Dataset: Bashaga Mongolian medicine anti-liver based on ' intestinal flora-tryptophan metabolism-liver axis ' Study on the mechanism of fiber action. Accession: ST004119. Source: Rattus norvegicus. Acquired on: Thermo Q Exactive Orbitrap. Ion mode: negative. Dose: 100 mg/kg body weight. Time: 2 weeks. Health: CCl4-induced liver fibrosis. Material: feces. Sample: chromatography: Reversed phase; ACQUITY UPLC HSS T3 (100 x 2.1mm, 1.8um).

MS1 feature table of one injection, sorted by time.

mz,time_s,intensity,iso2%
537.307,237,3.0e5,-
567.353,237,2.7e5,-
373.187,237,2.4e5,-
431.135,237,2.4e5,-
435.238,237,2.3e5,-
355.249,237,2.3e5,-
413.255,237,2.1e5,-
259.181,237,2.1e5,-
544.313,237,2.0e5,-
353.197,237,1.8e5,-
573.273,237,1.8e5,-
553.374,237,1.7e5,-
605.336,237,1.6e5,-
369.192,237,1.5e5,-
607.265,237,1.5e5,-
451.235,237,1.3e5,-
637.276,239,5.0e5,-
687.270,239,5.0e5,-
515.312,239,4.3e5,-
407.135,239,3.9e5,-
367.249,239,3.8e5,-
483.237,239,3.5e5,-
629.223,239,2.8e5,-
431.229,239,2.7e5,-
325.202,239,2.6e5,-
377.291,239,2.1e5,-
225.076,239,1.9e5,-
395.208,239,1.7e5,-
401.200,239,1.5e5,-
391.270,241,5.3e5,-
424.161,241,4.5e5,-
235.064,241,3.8e5,-
331.155,241,3.7e5,-
482.260,241,1.9e5,-
407.208,241,1.4e5,-
443.312,243,5.4e5,-
237.113,243,5.1e5,-
375.265,243,4.6e5,-
689.286,243,4.5e5,-
430.227,243,4.1e5,-
456.271,243,3.7e5,-
632.198,243,3.1e5,-
605.298,243,2.6e5,-
550.223,243,2.3e5,-
155.107,243,2.2e5,-
549.306,243,2.1e5,-
553.171,243,1.9e5,-
555.225,243,1.8e5,-
233.154,243,1.5e5,-
417.228,243,1.4e5,-
387.203,243,1.4e5,-
325.165,243,1.1e5,-
327.091,243,1.0e5,-
301.202,245,5.1e5,-
375.275,245,4.9e5,-
627.208,245,2.2e5,-
661.249,245,2.1e5,-
484.255,245,1.8e5,-
341.104,245,9.5e4,-
505.317,248,4.5e5,-
483.206,248,4.2e5,-
569.279,248,4.2e5,-
393.264,248,3.3e5,-
309.134,248,3.2e5,-
377.281,248,3.0e5,-
615.245,248,2.8e5,-
597.198,248,2.7e5,-
635.260,248,2.6e5,-
363.238,248,2.4e5,-
419.312,248,2.0e5,-
811.316,248,1.8e5,-
443.174,248,1.6e5,-
313.202,248,1.2e5,-
526.346,248,1.1e5,-
411.147,248,1.0e5,-
353.233,250,5.4e5,-
139.112,250,4.2e5,-
409.259,250,3.2e5,-
144.044,250,2.9e5,-
455.138,250,2.4e5,-
440.274,250,2.2e5,-
183.102,250,2.0e5,-
558.310,250,1.9e5,-
609.329,250,1.6e5,-
524.331,250,1.4e5,-
438.271,250,1.4e5,-
480.271,250,1.1e5,-
370.232,250,1.1e5,-
441.297,250,1.1e5,-
376.103,252,5.3e5,-
316.135,252,4.2e5,-
343.119,252,3.9e5,-
406.114,252,3.7e5,-
401.254,252,2.6e5,-
407.244,252,2.4e5,-
411.205,252,2.3e5,-
295.155,252,1.9e5,-
314.112,252,1.2e5,-
402.237,252,1.0e5,-
329.142,252,1.0e5,-
